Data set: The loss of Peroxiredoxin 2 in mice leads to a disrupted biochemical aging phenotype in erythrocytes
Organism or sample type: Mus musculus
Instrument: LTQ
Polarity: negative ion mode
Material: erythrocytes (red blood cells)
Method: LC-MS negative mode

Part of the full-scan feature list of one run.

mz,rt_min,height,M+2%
149.2,5.13,5.6e4,-
310.2,5.13,2.0e4,-
249.2,5.14,2.4e5,-
310.8,5.14,2.1e5,-
263.1,5.14,2.6e4,-
150.2,5.14,1.7e4,-
325.2,5.16,3.2e4,-
362.7,5.16,3.2e4,-
367.3,5.17,5.2e4,-
378.6,5.17,3.2e4,-
295.3,5.18,4.0e4,-
584.1,5.20,6.8e4,-
560.2,5.20,6.6e4,10
402.2,5.20,2.5e4,-
222.4,5.21,2.6e4,-
381.3,5.22,2.8e5,3
199.2,5.22,2.7e5,-
343.2,5.22,2.6e5,-
330.6,5.22,3.1e4,-
319.3,5.23,1.5e6,-
367.2,5.23,2.5e4,-
646.1,5.23,1.3e5,16
372.8,5.23,3.7e4,-
632.1,5.23,2.3e4,-
598.0,5.25,4.5e4,-
455.2,5.25,3.4e4,-
456.5,5.25,5.9e5,3
412.8,5.25,1.2e5,8
478.0,5.25,7.1e4,29
321.3,5.25,4.3e4,-
395.3,5.25,3.3e4,-
474.4,5.25,2.7e4,-
412.2,5.25,2.4e4,-
326.3,5.25,2.3e4,-
322.4,5.25,1.8e4,-
418.8,5.26,4.0e4,-
265.2,5.26,3.3e4,-
357.0,5.26,2.8e4,-
417.1,5.26,2.7e4,-
453.3,5.26,1.7e4,-
